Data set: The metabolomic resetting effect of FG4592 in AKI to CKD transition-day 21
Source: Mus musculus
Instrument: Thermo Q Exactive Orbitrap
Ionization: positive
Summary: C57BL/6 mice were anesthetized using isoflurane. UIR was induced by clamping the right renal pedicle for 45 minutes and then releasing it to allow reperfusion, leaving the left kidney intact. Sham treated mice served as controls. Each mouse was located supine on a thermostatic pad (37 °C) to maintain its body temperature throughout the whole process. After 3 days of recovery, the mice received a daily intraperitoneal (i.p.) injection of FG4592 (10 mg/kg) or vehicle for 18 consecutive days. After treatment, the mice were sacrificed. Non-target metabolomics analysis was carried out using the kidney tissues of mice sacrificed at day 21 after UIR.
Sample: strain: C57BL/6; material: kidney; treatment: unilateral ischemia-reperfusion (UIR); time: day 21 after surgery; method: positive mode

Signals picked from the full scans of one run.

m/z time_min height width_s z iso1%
232.2 11.97 1.1e6 6 - -
236.2 11.97 9.2e5 8 - -
151.1 11.97 5.6e5 29 - -
213.1 11.97 5.3e5 6 - -
143.0 11.97 4.8e5 43 - -
237.2 11.97 3.2e5 15 - -
174.1 11.97 2.9e5 18 - -
139.1 11.97 2.5e5 9 - -
185.1 11.97 2.5e5 40 - -
163.0 11.99 3.9e6 6 1 5
190.0 11.99 2.8e6 134 - -
246.2 11.99 2.0e6 12 1 12
299.1 11.99 7.2e5 8 1 14
114.1 11.99 5.5e5 8 - -
195.1 11.99 4.2e5 6 - -
110.5 11.99 3.8e5 14 - -
128.1 11.99 3.7e5 6 - -
164.1 11.99 3.6e5 11 - -
187.1 11.99 3.2e5 23 - -
146.1 11.99 2.7e5 11 - -
338.3 11.99 2.0e5 19 - -
99.1 11.99 2.0e5 15 - -
120.1 12.02 4.5e5 9 - -
193.1 12.02 3.9e5 9 - -
351.2 12.02 3.5e5 8 - -
98.1 12.02 2.9e5 237 - -
125.1 12.02 2.5e5 74 - -
427.3 12.04 1.2e6 6 - -
348.3 12.04 1.1e6 6 1 30
297.3 12.04 6.9e5 8 - -
169.1 12.04 2.3e5 19 - -
195.1 12.04 2.3e5 18 - -
482.4 12.04 2.1e5 14 - -
291.2 12.07 1.8e6 6 - -
139.1 12.07 1.5e6 6 1 13
335.2 12.07 1.3e6 6 - -
317.2 12.07 8.1e5 6 - -
438.3 12.07 8.0e5 78 1 25
337.2 12.07 6.7e5 6 1 35
233.1 12.07 5.9e5 6 - -
194.1 12.07 5.7e5 17 - -
158.1 12.07 5.2e5 52 1 20
129.1 12.07 3.3e5 8 - -
112.5 12.07 2.7e5 14 - -
133.5 12.07 2.3e5 21 - -
284.3 12.09 1.4e6 59 1 19
144.1 12.09 1.2e6 50 - -
136.1 12.09 1.1e6 19 - -
255.1 12.09 9.6e5 8 - -
390.1 12.09 9.1e5 8 - -
156.1 12.09 7.6e5 15 - -
300.3 12.09 7.0e5 6 - -
296.1 12.09 6.8e5 6 - -
114.1 12.09 6.4e5 6 - -
377.8 12.09 5.2e5 9 - -
392.1 12.09 4.1e5 9 - -
347.1 12.09 3.8e5 6 - -
221.1 12.09 2.9e5 15 - -
378.3 12.09 2.2e5 23 - -
122.1 12.09 2.1e5 47 - -
120.1 12.12 8.8e5 8 - -
88.1 12.12 6.1e5 47 - -
509.3 12.12 2.3e5 27 - -
167.1 12.12 2.1e5 217 - -
318.3 12.14 3.2e6 6 - -
191.1 12.14 3.7e5 183 - -
186.1 12.14 2.4e5 11 - -
136.1 12.17 9.5e5 7 1 18
370.3 12.17 6.4e5 12 - -
141.1 12.17 5.6e5 7 - -
351.2 12.17 5.1e5 6 - -
450.3 12.17 3.2e5 9 - -
98.1 12.17 3.1e5 15 - -
152.1 12.17 2.4e5 8 - -
160.1 12.17 2.4e5 15 - -
117.1 12.17 2.3e5 24 - -
137.0 12.19 2.0e6 21 - -
171.1 12.19 2.0e6 13 - -
205.1 12.19 1.9e6 13 - -
140.1 12.19 9.3e5 6 - -
297.3 12.19 7.5e5 10 1 23
153.0 12.19 6.0e5 16 - -
112.5 12.19 3.0e5 13 - -
174.1 12.19 2.5e5 9 - -
285.3 12.19 2.5e5 9 - -
299.1 12.19 2.4e5 60 - -
132.1 12.22 2.8e6 9 - -
274.3 12.22 2.6e6 6 1 25
142.0 12.22 1.1e6 35 - -
156.1 12.22 8.4e5 9 1 9
337.3 12.22 7.0e5 13 - -
151.1 12.22 5.6e5 10 - -
199.2 12.22 5.3e5 10 - -
498.3 12.22 4.6e5 47 - -
111.1 12.22 3.9e5 12 - -
92.7 12.25 8.8e5 7 - -
130.1 12.25 5.4e5 10 - -
110.5 12.25 5.2e5 7 - -
107.1 12.25 5.0e5 27 - -
129.1 12.25 4.2e5 7 - -
119.1 12.25 4.0e5 69 - -
181.1 12.25 3.0e5 6 - -
186.1 12.25 2.7e5 16 - -
482.4 12.25 2.6e5 16 - -
120.1 12.27 9.4e5 15 - -
148.0 12.27 7.5e5 9 - -
129.1 12.27 4.7e5 21 - -
200.0 12.27 4.3e5 89 - -
779.4 12.27 3.5e5 6 - -
102.1 12.29 2.0e6 9 - -
166.1 12.29 1.7e6 7 1 18
104.1 12.29 1.1e6 12 - -
128.1 12.29 1.0e6 13 - -
385.3 12.29 6.8e5 9 - -
126.1 12.29 6.5e5 257 - -
132.0 12.29 5.5e5 10 - -
109.0 12.29 5.1e5 48 - -
113.0 12.29 4.8e5 38 - -
277.2 12.29 4.0e5 10 - -
466.3 12.29 3.8e5 7 - -
130.5 12.29 3.6e5 18 - -
356.3 12.32 5.8e5 7 - -
150.1 12.32 5.8e5 9 - -
91.5 12.32 3.6e5 21 - -
480.3 12.32 3.3e5 41 - -
364.3 12.34 2.7e6 6 - -
84.1 12.34 1.6e6 18 - -
166.1 12.34 1.5e6 9 1 19
196.0 12.34 8.1e5 260 - -
146.1 12.34 4.8e5 7 - -
473.4 12.34 3.9e5 5 - -
121.0 12.34 3.2e5 7 - -
209.1 12.34 2.1e5 36 - -
113.0 12.37 2.0e6 16 - -
159.0 12.37 1.2e6 45 - -
114.1 12.37 1.1e6 19 1 10
136.1 12.37 1.0e6 12 - -
123.1 12.37 1.0e6 18 - -
525.4 12.37 5.4e5 53 - -
110.5 12.37 4.3e5 7 - -
187.1 12.37 3.9e5 6 - -
138.0 12.37 3.8e5 8 - -
494.4 12.39 2.7e6 5 - -
137.0 12.39 1.8e6 5 - -
142.0 12.39 1.2e6 12 - -
288.3 12.39 8.8e5 6 - -
90.5 12.39 7.9e5 22 - -
269.1 12.39 7.8e5 5 - -
539.3 12.39 5.0e5 21 1 33
143.1 12.39 4.3e5 6 - -
174.1 12.39 2.9e5 15 - -
473.4 12.39 2.5e5 16 - -
579.3 12.39 2.0e5 13 - -
450.4 12.42 3.9e6 9 1 27
318.3 12.42 3.6e6 5 1 23
155.0 12.42 2.9e6 8 1 11
205.1 12.42 1.8e6 12 1 17
219.2 12.42 1.6e6 5 - -
183.0 12.42 6.2e5 9 - -
557.3 12.42 6.0e5 27 1 31
199.2 12.42 5.6e5 13 - -
122.1 12.42 2.3e5 30 - -
814.7 12.42 2.0e5 15 - -
118.1 12.44 2.9e6 79 1 8
132.1 12.44 2.6e6 6 1 10
166.1 12.44 1.7e6 15 1 19
181.0 12.44 1.7e6 8 1 9
254.2 12.44 7.1e5 9 - -
140.1 12.44 6.3e5 6 - -
538.4 12.44 5.6e5 6 1 29
111.0 12.44 5.4e5 22 - -
304.3 12.44 5.3e5 6 - -
526.3 12.44 4.9e5 11 1 23
224.1 12.44 4.7e5 8 - -
111.1 12.44 4.0e5 12 - -
317.3 12.44 3.1e5 10 - -
240.2 12.44 3.0e5 6 - -
237.2 12.44 2.5e5 9 - -
100.1 12.44 2.4e5 13 - -
282.3 12.44 2.3e5 11 - -
153.1 12.44 2.1e5 13 - -
485.3 12.47 2.8e6 6 - -
137.0 12.47 1.9e6 9 1 5
171.1 12.47 1.9e6 15 - -
144.1 12.47 1.3e6 57 - -
120.1 12.47 1.0e6 10 - -
300.3 12.47 1.0e6 6 1 22
302.3 12.47 1.0e6 6 - -
130.1 12.47 7.6e5 16 - -
268.3 12.47 6.6e5 5 - -
153.0 12.47 5.4e5 99 - -
508.4 12.47 4.3e5 86 - -
338.3 12.47 3.9e5 13 - -
186.1 12.47 3.0e5 12 - -
236.2 12.47 3.0e5 7 - -
160.1 12.47 2.8e5 24 - -
222.1 12.47 2.0e5 29 - -
118.1 12.49 3.0e6 6 1 8
135.1 12.49 2.0e6 9 - -
486.3 12.49 1.9e6 4 - -
